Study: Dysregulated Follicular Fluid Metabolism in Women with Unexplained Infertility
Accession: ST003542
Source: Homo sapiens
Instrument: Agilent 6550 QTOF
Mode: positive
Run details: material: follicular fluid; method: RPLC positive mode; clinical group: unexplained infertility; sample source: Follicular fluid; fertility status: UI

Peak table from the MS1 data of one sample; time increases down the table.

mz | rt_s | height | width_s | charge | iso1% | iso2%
169.1307 | 174 | 1.7e3 | 23 | - | - | -
115.0736 | 174 | 1.6e3 | 33 | - | - | -
168.1026 | 174 | 1.6e3 | 60 | - | - | -
237.1120 | 174 | 1.1e3 | 30 | - | - | -
199.0000 | 174 | 1.1e3 | 101 | - | - | -
106.0702 | 174 | 9.9e2 | 15 | - | - | -
185.0411 | 174 | 9.4e2 | 32 | - | - | -
211.1336 | 174 | 9.3e2 | 24 | - | - | -
115.0384 | 174 | 5.0e2 | 28 | - | - | -
281.1704 | 174 | 4.3e2 | 20 | - | - | -
246.1680 | 174 | 4.3e2 | 19 | - | - | -
112.1193 | 174 | 3.1e2 | 17 | - | - | -
143.1174 | 177 | 1.4e4 | 16 | - | - | -
181.0958 | 177 | 1.3e4 | 23 | 1 | 10 | 26
121.1007 | 177 | 1.0e4 | 22 | 1 | 10 | -
105.0692 | 177 | 5.3e3 | 32 | - | - | -
245.0950 | 177 | 4.9e3 | 22 | - | - | -
133.0847 | 177 | 3.3e3 | 19 | - | - | -
233.0794 | 177 | 1.5e3 | 19 | - | - | -
199.1360 | 177 | 1.4e3 | 16 | - | - | -
177.1109 | 177 | 1.4e3 | 12 | - | - | -
243.1101 | 177 | 1.4e3 | 27 | - | - | -
185.0766 | 177 | 1.1e3 | 21 | - | - | -
185.1157 | 177 | 9.4e2 | 19 | - | - | -
236.1268 | 177 | 9.0e2 | 51 | - | - | -
321.0928 | 177 | 6.5e2 | 29 | - | - | -
274.2120 | 177 | 6.1e2 | 21 | - | - | -
239.0519 | 177 | 5.9e2 | 32 | - | - | -
267.0775 | 177 | 5.8e2 | 39 | - | - | -
297.1306 | 177 | 5.2e2 | 18 | - | - | -
230.0996 | 177 | 5.0e2 | 51 | - | - | -
190.9298 | 177 | 4.9e2 | 25 | - | - | -
203.1421 | 177 | 4.8e2 | 27 | - | - | -
272.1477 | 177 | 4.1e2 | 32 | - | - | -
319.1891 | 177 | 3.8e2 | 16 | - | - | -
255.1576 | 177 | 3.6e2 | 29 | - | - | -
179.1410 | 177 | 3.3e2 | 30 | - | - | -
198.1227 | 180 | 7.4e3 | 24 | - | - | -
165.0900 | 180 | 1.9e3 | 45 | - | - | -
226.1053 | 180 | 1.5e3 | 19 | - | - | -
229.1409 | 180 | 1.5e3 | 35 | - | - | -
108.0670 | 180 | 1.5e3 | 17 | - | - | -
279.1302 | 180 | 1.3e3 | 52 | - | - | -
293.1110 | 180 | 1.2e3 | 19 | - | - | -
223.0936 | 180 | 1.1e3 | 23 | - | - | -
179.0212 | 180 | 1.1e3 | 22 | - | - | -
181.1369 | 180 | 1.1e3 | 25 | - | - | -
252.1429 | 180 | 1.1e3 | 32 | - | - | -
213.0871 | 180 | 1.0e3 | 21 | - | - | -
173.1277 | 180 | 1.0e3 | 31 | - | - | -
216.1578 | 180 | 1.0e3 | 17 | - | - | -
157.1220 | 180 | 8.6e2 | 34 | - | - | -
200.1632 | 180 | 6.5e2 | 19 | - | - | -
177.9982 | 180 | 5.8e2 | 11 | - | - | -
292.1153 | 180 | 5.5e2 | 16 | - | - | -
249.0558 | 180 | 5.3e2 | 22 | - | - | -
391.2821 | 180 | 5.2e2 | 57 | - | - | -
219.0577 | 180 | 4.4e2 | 11 | - | - | -
254.1390 | 180 | 4.4e2 | 17 | - | - | -
219.1361 | 180 | 4.3e2 | 34 | - | - | -
237.0654 | 180 | 4.0e2 | 12 | - | - | -
112.9778 | 180 | 3.9e2 | 30 | - | - | -
300.1579 | 183 | 8.5e3 | 30 | 1 | 20 | -
196.1152 | 183 | 5.4e3 | 14 | - | - | -
116.0699 | 183 | 3.5e3 | 15 | - | - | -
175.0362 | 183 | 2.6e3 | 315 | - | - | -
258.1689 | 183 | 1.7e3 | 25 | - | - | -
184.0981 | 183 | 1.5e3 | 21 | - | - | -
119.0484 | 183 | 1.1e3 | 50 | - | - | -
318.1890 | 183 | 9.7e2 | 29 | - | - | -
209.0580 | 183 | 7.6e2 | 25 | - | - | -
224.0688 | 183 | 5.7e2 | 38 | - | - | -
227.0848 | 183 | 5.0e2 | 26 | - | - | -
174.0877 | 183 | 5.0e2 | 25 | - | - | -
237.1439 | 183 | 4.9e2 | 12 | - | - | -
211.0555 | 183 | 4.7e2 | 34 | - | - | -
198.8609 | 183 | 4.5e2 | 20 | - | - | -
314.1941 | 183 | 2.8e2 | 30 | - | - | -
186.1113 | 186 | 4.3e3 | 24 | - | - | -
105.0361 | 186 | 1.7e3 | 39 | - | - | -
193.0915 | 186 | 1.1e3 | 34 | - | - | -
128.0699 | 188 | 5.5e3 | 14 | 1 | 10 | -
138.0906 | 188 | 3.4e3 | 33 | - | - | -
134.0597 | 188 | 2.3e3 | 35 | - | - | -
277.1243 | 188 | 1.2e3 | 22 | - | - | -
176.1267 | 188 | 1.2e3 | 20 | - | - | -
325.1203 | 188 | 7.0e2 | 19 | - | - | -
142.0643 | 192 | 8.6e3 | 21 | - | - | -
160.0748 | 192 | 4.8e3 | 26 | - | - | -
186.1475 | 192 | 4.3e3 | 22 | 1 | 20 | -
132.0797 | 192 | 2.5e3 | 27 | - | - | -
190.1422 | 192 | 8.8e2 | 27 | - | - | -
132.0441 | 192 | 8.8e2 | 24 | - | - | -
315.0129 | 192 | 6.8e2 | 163 | - | - | -
210.1480 | 192 | 4.4e2 | 31 | - | - | -
100.1119 | 193 | 7.1e2 | 11 | - | - | -
160.1322 | 197 | 4.9e3 | 52 | - | - | -
201.1373 | 197 | 1.2e3 | 16 | - | - | -
180.1374 | 197 | 1.2e3 | 27 | - | - | -
452.8778 | 197 | 4.5e2 | 132 | - | - | -
262.1635 | 199 | 5.2e2 | 21 | - | - | -
246.1859 | 202 | 3.1e3 | 21 | - | - | -
184.1681 | 202 | 1.5e3 | 23 | - | - | -
128.1063 | 202 | 1.5e3 | 29 | - | - | -
192.1581 | 202 | 9.7e2 | 23 | - | - | -
124.1178 | 202 | 6.2e2 | 56 | - | - | -
164.9201 | 202 | 5.7e2 | 20 | - | - | -
189.9709 | 202 | 5.0e2 | 49 | - | - | -
132.8887 | 202 | 4.6e2 | 38 | - | - | -
218.0222 | 202 | 4.0e2 | 24 | - | - | -
192.8438 | 204 | 6.3e2 | 48 | - | - | -
221.0781 | 204 | 2.9e2 | 18 | - | - | -
180.1069 | 207 | 9.4e2 | 29 | - | - | -
245.1890 | 207 | 7.8e2 | 23 | - | - | -
112.8943 | 207 | 3.8e2 | 13 | - | - | -
540.5899 | 207 | 3.1e2 | 29 | - | - | -
219.0991 | 209 | 7.4e2 | 28 | - | - | -
542.5906 | 209 | 4.7e2 | 70 | - | - | -
125.9858 | 212 | 5.8e2 | 34 | - | - | -
148.0479 | 212 | 4.8e2 | 10 | - | - | -
198.8609 | 212 | 4.1e2 | 21 | - | - | -
134.8862 | 212 | 4.0e2 | 34 | - | - | -
383.1133 | 212 | 3.9e2 | 18 | - | - | -
428.6696 | 212 | 3.3e2 | 18 | - | - | -
142.0855 | 214 | 4.2e3 | 37 | - | - | -
166.0710 | 214 | 1.0e3 | 45 | - | - | -
157.0161 | 214 | 5.9e2 | 71 | - | - | -
229.1020 | 214 | 5.8e2 | 20 | - | - | -
364.7216 | 214 | 5.4e2 | 97 | - | - | -
317.1479 | 214 | 5.2e2 | 25 | - | - | -
197.0310 | 214 | 5.1e2 | 24 | - | - | -
230.1852 | 217 | 6.4e3 | 23 | 1 | 18 | -
159.1160 | 217 | 2.6e3 | 68 | - | - | -
165.0641 | 217 | 1.0e3 | 42 | - | - | -
229.1419 | 217 | 9.4e2 | 16 | - | - | -
283.2613 | 217 | 6.9e2 | 132 | - | - | -
172.0594 | 217 | 5.9e2 | 23 | - | - | -
376.8967 | 217 | 5.8e2 | 128 | - | - | -
150.9421 | 217 | 5.6e2 | 56 | - | - | -
207.0790 | 217 | 3.6e2 | 42 | - | - | -
201.1087 | 220 | 1.2e4 | 29 | - | - | -
126.0910 | 220 | 7.6e3 | 21 | 1 | 11 | -
168.1112 | 220 | 2.3e3 | 16 | - | - | -
124.0396 | 220 | 2.0e3 | 100 | - | - | -
319.1636 | 220 | 1.9e3 | 62 | 1 | 31 | -
291.1229 | 220 | 1.8e3 | 16 | - | - | -
104.0701 | 220 | 9.5e2 | 41 | - | - | -
142.9830 | 220 | 4.9e2 | 35 | - | - | -
107.5441 | 220 | 4.7e2 | 29 | - | - | -
114.0657 | 222 | 4.3e3 | 108 | - | - | -
130.0492 | 222 | 1.3e3 | 45 | - | - | -
163.0513 | 222 | 1.3e3 | 37 | - | - | -
316.1733 | 222 | 1.1e3 | 30 | - | - | -
252.1426 | 222 | 8.0e2 | 26 | - | - | -
239.0506 | 222 | 5.8e2 | 30 | - | - | -
189.9908 | 222 | 4.5e2 | 53 | - | - | -
109.0280 | 222 | 4.2e2 | 26 | - | - | -
184.1322 | 225 | 2.7e3 | 19 | - | - | -
225.1203 | 225 | 1.7e3 | 30 | - | - | -
185.0768 | 225 | 1.3e3 | 27 | - | - | -
179.0205 | 225 | 1.3e3 | 47 | - | - | -
297.1366 | 225 | 5.7e2 | 16 | - | - | -
482.6339 | 225 | 5.2e2 | 68 | - | - | -
258.1095 | 225 | 4.7e2 | 27 | - | - | -
247.1076 | 227 | 1.6e3 | 27 | - | - | -
201.0722 | 227 | 1.5e3 | 37 | - | - | -
202.1114 | 227 | 1.5e3 | 33 | - | - | -
143.0405 | 227 | 1.2e3 | 49 | - | - | -
200.0696 | 227 | 7.9e2 | 24 | - | - | -
287.1451 | 227 | 7.4e2 | 27 | - | - | -
115.0937 | 227 | 6.5e2 | 16 | - | - | -
370.7126 | 227 | 4.2e2 | 21 | - | - | -
256.2616 | 227 | 3.9e2 | 27 | - | - | -
206.9852 | 227 | 3.3e2 | 44 | - | - | -
147.0791 | 230 | 3.0e3 | 277 | - | - | -
139.0491 | 230 | 2.9e3 | 119 | - | - | -
152.0533 | 230 | 2.2e3 | 51 | - | - | -
108.0670 | 230 | 1.2e3 | 35 | - | - | -
215.1347 | 230 | 1.1e3 | 23 | - | - | -
209.1514 | 230 | 1.0e3 | 24 | - | - | -
233.0840 | 230 | 7.8e2 | 14 | - | - | -
137.0230 | 230 | 7.6e2 | 93 | - | - | -
274.2000 | 230 | 6.9e2 | 14 | - | - | -
254.0987 | 230 | 6.8e2 | 21 | - | - | -
325.2905 | 230 | 6.1e2 | 51 | - | - | -
127.5560 | 230 | 5.1e2 | 37 | - | - | -
383.3289 | 230 | 4.5e2 | 27 | - | - | -
175.0744 | 233 | 4.1e3 | 26 | - | - | -
281.1733 | 233 | 1.8e3 | 32 | - | - | -
215.0679 | 233 | 1.6e3 | 20 | - | - | -
183.1475 | 233 | 1.5e3 | 19 | - | - | -
194.0799 | 233 | 1.3e3 | 38 | - | - | -
176.0724 | 233 | 7.7e2 | 55 | - | - | -
192.0735 | 233 | 7.7e2 | 33 | - | - | -
106.0318 | 233 | 7.3e2 | 30 | - | - | -
162.0594 | 233 | 5.5e2 | 17 | - | - | -
238.0681 | 233 | 5.2e2 | 17 | - | - | -
164.0714 | 233 | 4.6e2 | 27 | - | - | -
202.0837 | 233 | 4.4e2 | 12 | - | - | -
195.0384 | 233 | 4.0e2 | 35 | - | - | -
177.1007 | 237 | 5.9e3 | 20 | - | - | -
130.0852 | 237 | 4.2e3 | 17 | - | - | -
172.0961 | 237 | 3.6e3 | 17 | - | - | -
187.0930 | 237 | 2.1e3 | 19 | - | - | -
289.1232 | 237 | 2.1e3 | 24 | - | - | -
216.0957 | 237 | 2.0e3 | 24 | - | - | -
239.0841 | 237 | 1.5e3 | 78 | - | - | -
125.0693 | 237 | 1.2e3 | 102 | - | - | -
174.1111 | 237 | 1.1e3 | 52 | - | - | -
190.0310 | 237 | 1.1e3 | 30 | - | - | -
286.1413 | 237 | 1.0e3 | 59 | - | - | -
136.0461 | 237 | 9.2e2 | 44 | - | - | -
268.1005 | 237 | 9.0e2 | 54 | - | - | -
240.1219 | 237 | 8.1e2 | 19 | - | - | -
297.1754 | 237 | 7.8e2 | 11 | - | - | -
113.0232 | 237 | 7.7e2 | 82 | - | - | -
127.0481 | 237 | 6.7e2 | 19 | - | - | -
203.0792 | 237 | 5.7e2 | 30 | - | - | -
151.0375 | 237 | 5.1e2 | 33 | - | - | -
164.1060 | 239 | 3.8e3 | 32 | - | - | -
213.1553 | 239 | 2.0e3 | 14 | - | - | -
376.2314 | 239 | 1.8e3 | 18 | - | - | -
193.0947 | 239 | 1.8e3 | 42 | - | - | -
227.1329 | 239 | 1.7e3 | 32 | - | - | -
281.1359 | 239 | 1.0e3 | 27 | - | - | -
122.0975 | 239 | 9.7e2 | 20 | - | - | -
279.1264 | 239 | 7.2e2 | 24 | - | - | -
126.1269 | 239 | 7.0e2 | 17 | - | - | -
174.0540 | 239 | 5.0e2 | 21 | - | - | -
182.0783 | 241 | 1.2e3 | 54 | - | - | -
219.0567 | 241 | 9.0e2 | 15 | - | - | -
282.1736 | 241 | 8.3e2 | 24 | - | - | -
148.0396 | 241 | 8.3e2 | 29 | - | - | -
217.0590 | 241 | 8.1e2 | 15 | - | - | -
220.0519 | 241 | 7.7e2 | 11 | - | - | -
231.0808 | 241 | 6.1e2 | 25 | - | - | -
193.0476 | 241 | 6.0e2 | 51 | - | - | -
362.2149 | 241 | 5.3e2 | 32 | - | - | -
209.1361 | 244 | 1.4e4 | 24 | - | - | -
200.0916 | 244 | 3.9e3 | 26 | - | - | -
119.1053 | 244 | 2.8e3 | 229 | - | - | -
275.1258 | 244 | 2.7e3 | 20 | - | - | -
218.0537 | 244 | 2.3e3 | 15 | - | - | -
264.1343 | 244 | 1.9e3 | 42 | - | - | -
295.1217 | 244 | 1.4e3 | 23 | - | - | -
260.1479 | 244 | 1.3e3 | 18 | - | - | -
103.0756 | 244 | 1.2e3 | 11 | - | - | -
122.0604 | 244 | 1.1e3 | 51 | - | - | -
305.1194 | 244 | 1.0e3 | 15 | - | - | -
329.1550 | 244 | 8.9e2 | 38 | - | - | -
352.2302 | 244 | 8.6e2 | 21 | - | - | -
200.1635 | 244 | 8.5e2 | 16 | - | - | -
220.0970 | 244 | 7.1e2 | 12 | - | - | -
316.2335 | 244 | 7.0e2 | 36 | - | - | -
136.0422 | 244 | 7.0e2 | 36 | - | - | -
314.1736 | 248 | 7.4e3 | 27 | 1 | 27 | -
159.0434 | 248 | 2.1e3 | 47 | - | - | -
154.0868 | 248 | 1.5e3 | 18 | - | - | -
161.0694 | 248 | 1.2e3 | 47 | - | - | -
142.0476 | 248 | 1.0e3 | 45 | - | - | -
195.0634 | 248 | 8.5e2 | 32 | - | - | -
103.0387 | 248 | 6.5e2 | 35 | - | - | -
391.2821 | 248 | 6.0e2 | 46 | - | - | -
184.1323 | 251 | 1.1e4 | 19 | - | - | -
109.0746 | 251 | 7.2e3 | 50 | - | - | -
319.1347 | 251 | 6.4e3 | 12 | - | - | -
156.1016 | 251 | 5.3e3 | 28 | - | - | -
152.1066 | 251 | 3.9e3 | 30 | - | - | -
229.0677 | 251 | 3.6e3 | 15 | - | - | -
290.1939 | 251 | 3.5e3 | 35 | - | - | -
252.1039 | 251 | 2.6e3 | 23 | - | - | -
113.1063 | 251 | 2.1e3 | 61 | - | - | -
268.1305 | 251 | 1.6e3 | 58 | - | - | -
127.1109 | 251 | 1.6e3 | 39 | - | - | -
299.1507 | 251 | 1.2e3 | 16 | - | - | -
122.9567 | 251 | 8.1e2 | 174 | - | - | -
266.1394 | 251 | 8.0e2 | 41 | - | - | -
244.1538 | 251 | 7.6e2 | 60 | - | - | -
242.1739 | 251 | 7.5e2 | 15 | - | - | -
254.8223 | 251 | 6.4e2 | 67 | - | - | -
248.8050 | 251 | 6.4e2 | 46 | - | - | -
374.2143 | 251 | 5.6e2 | 18 | - | - | -
199.1292 | 255 | 1.2e4 | 29 | 1 | 15 | -
169.0852 | 255 | 4.7e3 | 93 | - | - | -
235.0951 | 255 | 4.2e3 | 24 | - | - | -
160.0952 | 255 | 3.8e3 | 16 | - | - | -
345.1537 | 255 | 2.5e3 | 20 | - | - | -
298.1429 | 255 | 2.1e3 | 40 | - | - | -
207.1003 | 255 | 1.8e3 | 70 | - | - | -
204.1040 | 255 | 1.6e3 | 16 | - | - | -
129.1009 | 255 | 1.6e3 | 27 | - | - | -
202.1076 | 255 | 1.4e3 | 24 | - | - | -
123.0536 | 255 | 1.1e3 | 65 | - | - | -
379.2091 | 255 | 1.1e3 | 32 | - | - | -
254.1421 | 255 | 9.6e2 | 42 | - | - | -
242.1388 | 255 | 9.6e2 | 39 | - | - | -
309.2363 | 255 | 9.2e2 | 34 | - | - | -
124.1145 | 255 | 7.9e2 | 16 | - | - | -
168.0644 | 259 | 1.2e4 | 20 | - | - | -
210.1126 | 259 | 4.0e3 | 28 | - | - | -
232.0940 | 259 | 3.4e3 | 20 | - | - | -
193.0847 | 259 | 3.3e3 | 43 | - | - | -
116.1066 | 259 | 2.4e3 | 74 | - | - | -
223.0623 | 259 | 2.0e3 | 35 | - | - | -
247.1035 | 259 | 1.7e3 | 49 | - | - | -
253.1057 | 259 | 1.4e3 | 33 | - | - | -
189.1261 | 259 | 1.3e3 | 62 | - | - | -
154.0901 | 259 | 1.2e3 | 29 | - | - | -
346.1562 | 259 | 1.1e3 | 25 | - | - | -
332.2059 | 259 | 1.1e3 | 36 | - | - | -
162.0562 | 259 | 7.1e2 | 56 | - | - | -
270.1687 | 259 | 6.3e2 | 48 | - | - | -
153.0907 | 263 | 9.6e3 | 29 | - | - | -
133.0848 | 263 | 8.6e3 | 17 | - | - | -
215.1247 | 263 | 8.4e3 | 24 | 1 | 18 | -
191.0293 | 263 | 6.9e3 | 17 | - | - | -
135.0442 | 263 | 5.4e3 | 136 | - | - | -
284.2052 | 263 | 4.8e3 | 12 | - | - | -
274.1631 | 263 | 2.4e3 | 37 | - | - | -
193.0883 | 263 | 2.2e3 | 42 | - | - | -
185.1161 | 263 | 2.1e3 | 41 | - | - | -
321.1521 | 263 | 1.9e3 | 24 | - | - | -
351.1536 | 263 | 1.7e3 | 51 | - | - | -
132.1008 | 263 | 1.6e3 | 62 | - | - | -
171.0999 | 263 | 1.5e3 | 29 | - | - | -
279.1226 | 263 | 1.5e3 | 46 | - | - | -
255.1193 | 263 | 9.6e2 | 42 | - | - | -
176.0371 | 263 | 9.3e2 | 64 | - | - | -
403.1739 | 263 | 8.9e2 | 21 | - | - | -
207.0787 | 263 | 8.9e2 | 21 | - | - | -
165.0533 | 263 | 8.7e2 | 24 | - | - | -
120.0450 | 263 | 8.3e2 | 37 | - | - | -
169.0491 | 263 | 7.9e2 | 31 | - | - | -
251.1071 | 268 | 1.2e4 | 29 | - | - | -
229.1035 | 268 | 6.9e3 | 32 | - | - | -
191.0844 | 268 | 5.3e3 | 29 | - | - | -
291.1940 | 268 | 5.1e3 | 25 | 1 | 20 | -
227.1273 | 268 | 4.3e3 | 81 | - | - | -
219.0794 | 268 | 3.7e3 | 29 | - | - | -
316.1743 | 268 | 3.6e3 | 21 | - | - | -
147.0448 | 268 | 3.2e3 | 116 | - | - | -
181.0839 | 268 | 3.2e3 | 62 | - | - | -
182.1247 | 268 | 3.2e3 | 25 | - | - | -
286.1632 | 268 | 2.1e3 | 25 | - | - | -
225.1107 | 268 | 1.9e3 | 68 | - | - | -
141.0533 | 268 | 1.8e3 | 89 | - | - | -
199.0947 | 268 | 1.6e3 | 66 | - | - | -
152.0253 | 268 | 1.6e3 | 17 | - | - | -
287.1614 | 268 | 1.5e3 | 32 | - | - | -
277.1033 | 268 | 1.5e3 | 25 | - | - | -
254.1945 | 268 | 1.2e3 | 33 | - | - | -
318.1884 | 268 | 1.2e3 | 44 | - | - | -
220.0872 | 268 | 1.2e3 | 17 | - | - | -
178.0241 | 268 | 1.1e3 | 91 | - | - | -
256.1537 | 268 | 9.0e2 | 68 | - | - | -
214.0876 | 268 | 7.3e2 | 35 | - | - | -
213.1454 | 272 | 1.4e4 | 12 | - | - | -
101.0593 | 272 | 6.6e3 | 17 | - | - | -
115.0743 | 272 | 6.2e3 | 13 | - | - | -
295.1534 | 272 | 5.8e3 | 25 | - | - | -
180.1043 | 272 | 3.6e3 | 25 | - | - | -
150.0911 | 272 | 3.4e3 | 73 | - | - | -
249.1098 | 272 | 3.3e3 | 25 | - | - | -
166.1223 | 272 | 3.1e3 | 45 | - | - | -
243.0835 | 272 | 3.0e3 | 17 | - | - | -
214.1445 | 272 | 2.3e3 | 37 | - | - | -
319.1880 | 272 | 2.2e3 | 41 | - | - | -
212.0188 | 272 | 2.2e3 | 29 | - | - | -
170.1527 | 272 | 2.0e3 | 17 | - | - | -
196.1328 | 272 | 1.7e3 | 47 | - | - | -
153.0541 | 272 | 1.7e3 | 66 | - | - | -
116.0597 | 272 | 1.6e3 | 17 | - | - | -
273.1064 | 272 | 1.4e3 | 36 | - | - | -
155.0701 | 272 | 1.4e3 | 59 | - | - | -
165.0681 | 272 | 1.3e3 | 43 | - | - | -
167.0833 | 272 | 1.3e3 | 25 | - | - | -
448.2323 | 272 | 1.2e3 | 29 | - | - | -
157.1212 | 272 | 1.1e3 | 47 | - | - | -
209.0795 | 272 | 1.1e3 | 74 | - | - | -
122.1013 | 272 | 9.8e2 | 40 | - | - | -
148.0764 | 272 | 8.7e2 | 21 | - | - | -
159.0800 | 276 | 7.9e3 | 30 | - | - | -
257.0564 | 276 | 5.9e3 | 20 | - | - | -
302.1161 | 276 | 5.3e3 | 29 | - | - | -
243.1187 | 276 | 5.3e3 | 26 | - | - | -
137.1319 | 276 | 4.4e3 | 89 | - | - | -
328.1513 | 276 | 4.0e3 | 12 | - | - | -
170.1172 | 276 | 3.2e3 | 33 | - | - | -
334.2201 | 276 | 2.9e3 | 41 | - | - | -
285.1213 | 276 | 2.9e3 | 17 | - | - | -
124.0819 | 276 | 2.7e3 | 113 | - | - | -
136.0744 | 276 | 2.4e3 | 71 | - | - | -
213.1104 | 276 | 2.2e3 | 98 | - | - | -
100.1118 | 276 | 2.2e3 | 16 | - | - | -
276.1784 | 276 | 2.1e3 | 17 | - | - | -
360.2350 | 276 | 1.9e3 | 33 | - | - | -
265.1205 | 276 | 1.8e3 | 16 | - | - | -
288.1786 | 276 | 1.8e3 | 70 | - | - | -
241.1460 | 276 | 1.5e3 | 51 | - | - | -
338.1513 | 276 | 1.4e3 | 16 | - | - | -
